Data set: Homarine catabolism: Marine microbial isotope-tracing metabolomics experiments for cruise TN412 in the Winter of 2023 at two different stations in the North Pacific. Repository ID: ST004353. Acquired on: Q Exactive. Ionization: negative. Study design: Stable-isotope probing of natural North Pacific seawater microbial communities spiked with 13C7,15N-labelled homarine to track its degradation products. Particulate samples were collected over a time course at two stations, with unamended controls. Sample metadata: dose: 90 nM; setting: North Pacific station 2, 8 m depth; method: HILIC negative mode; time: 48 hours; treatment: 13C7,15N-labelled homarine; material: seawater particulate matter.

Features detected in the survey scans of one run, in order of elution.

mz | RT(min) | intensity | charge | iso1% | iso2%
210.931 | 11.25 | 4.4e4 | - | - | -
162.842 | 11.25 | 3.9e4 | - | - | -
134.894 | 11.27 | 3.3e5 | - | - | -
74.961 | 11.27 | 1.5e5 | - | - | -
160.841 | 11.27 | 1.1e5 | - | - | -
136.891 | 11.27 | 8.5e4 | - | - | -
150.950 | 11.27 | 7.8e4 | - | - | -
88.003 | 11.27 | 7.0e4 | - | - | -
76.958 | 11.27 | 7.0e4 | - | - | -
182.929 | 11.27 | 4.8e4 | - | - | -
218.105 | 11.27 | 3.9e4 | - | - | -
170.833 | 11.28 | 4.0e5 | - | - | -
168.836 | 11.28 | 2.7e5 | - | - | -
172.830 | 11.28 | 2.0e5 | - | - | -
76.987 | 11.28 | 1.9e5 | - | - | -
162.838 | 11.28 | 1.2e5 | - | - | -
174.828 | 11.28 | 9.9e4 | - | - | -
151.051 | 11.28 | 7.0e4 | - | - | -
152.947 | 11.28 | 4.7e4 | - | - | -
164.835 | 11.28 | 3.9e4 | - | - | -
134.981 | 11.30 | 8.3e4 | - | - | -
214.081 | 11.30 | 8.3e4 | - | - | -
257.939 | 11.30 | 5.7e4 | - | - | -
198.924 | 11.30 | 5.4e4 | - | - | -
312.131 | 11.30 | 4.4e4 | - | - | -
132.951 | 11.30 | 3.9e4 | - | - | -
197.808 | 11.31 | 2.1e5 | - | - | -
199.805 | 11.31 | 9.2e4 | - | - | -
61.036 | 11.31 | 5.7e4 | - | - | -
166.054 | 11.38 | 3.1e5 | - | - | -
61.002 | 11.38 | 1.9e5 | - | - | -
304.921 | 11.38 | 4.1e4 | - | - | -
206.937 | 11.38 | 3.9e4 | - | - | -
112.039 | 11.39 | 7.1e4 | - | - | -
264.928 | 11.39 | 4.3e4 | - | - | -
85.028 | 11.41 | 1.9e5 | - | - | -
132.983 | 11.42 | 3.5e5 | - | - | -
61.027 | 11.42 | 6.0e4 | - | - | -
115.039 | 11.44 | 7.5e4 | - | - | -
61.017 | 11.46 | 3.4e5 | - | - | -
214.081 | 11.46 | 8.4e4 | - | - | -
77.968 | 11.46 | 3.9e4 | - | - | -
76.987 | 11.47 | 2.8e5 | - | - | -
129.030 | 11.49 | 4.8e4 | - | - | -
93.019 | 11.49 | 3.9e4 | - | - | -
95.975 | 11.50 | 1.0e5 | - | - | -
126.002 | 11.52 | 1.3e5 | - | - | -
79.956 | 11.54 | 9.0e4 | - | - | -
170.047 | 11.54 | 4.2e4 | - | - | -
94.913 | 11.54 | 4.1e4 | - | - | -
88.039 | 11.57 | 1.4e5 | - | - | -
240.946 | 11.57 | 3.9e4 | - | - | -
61.017 | 11.58 | 3.8e5 | - | - | -
61.036 | 11.61 | 6.8e4 | - | - | -
192.972 | 11.61 | 4.2e4 | - | - | -
171.006 | 11.63 | 2.4e5 | - | - | -
318.096 | 11.63 | 1.6e5 | - | - | -
214.081 | 11.63 | 8.6e4 | - | - | -
125.003 | 11.63 | 7.9e4 | - | - | -
197.022 | 11.63 | 7.6e4 | - | - | -
222.915 | 11.63 | 4.8e4 | - | - | -
211.912 | 11.63 | 4.3e4 | - | - | -
91.021 | 11.64 | 1.5e5 | - | - | -
256.096 | 11.64 | 7.4e4 | - | - | -
135.970 | 11.64 | 4.2e4 | - | - | -
213.089 | 11.66 | 6.9e4 | - | - | -
119.048 | 11.66 | 5.2e4 | - | - | -
144.975 | 11.66 | 4.7e4 | - | - | -
164.065 | 11.66 | 4.4e4 | - | - | -
137.054 | 11.66 | 4.4e4 | - | - | -
210.931 | 11.66 | 4.2e4 | - | - | -
126.030 | 11.66 | 4.0e4 | - | - | -
123.055 | 11.68 | 4.3e5 | - | - | -
110.035 | 11.68 | 3.7e5 | - | - | -
96.976 | 11.68 | 2.5e5 | - | - | -
115.075 | 11.68 | 2.0e5 | - | - | -
110.043 | 11.68 | 1.4e5 | - | - | -
148.062 | 11.68 | 7.8e4 | - | - | -
117.020 | 11.68 | 7.2e4 | - | - | -
94.040 | 11.68 | 6.7e4 | - | - | -
132.039 | 11.68 | 6.3e4 | - | - | -
180.077 | 11.68 | 5.3e4 | - | - | -
242.105 | 11.68 | 4.4e4 | - | - | -
241.084 | 11.68 | 4.3e4 | - | - | -
215.094 | 11.68 | 4.1e4 | - | - | -
107.060 | 11.68 | 4.0e4 | - | - | -
232.084 | 11.68 | 4.0e4 | - | - | -
96.044 | 11.68 | 3.9e4 | - | - | -
71.013 | 11.69 | 3.1e5 | - | - | -
154.947 | 11.69 | 2.9e5 | - | - | -
208.934 | 11.69 | 1.4e5 | - | - | -
96.984 | 11.69 | 9.0e4 | - | - | -
77.968 | 11.69 | 8.1e4 | - | - | -
78.966 | 11.69 | 7.9e4 | - | - | -
194.905 | 11.69 | 7.6e4 | - | - | -
173.957 | 11.69 | 7.1e4 | - | - | -
166.957 | 11.69 | 4.3e4 | - | - | -
95.979 | 11.71 | 4.0e5 | - | - | -
131.043 | 11.71 | 5.1e4 | - | - | -
134.960 | 11.72 | 1.9e5 | - | - | -
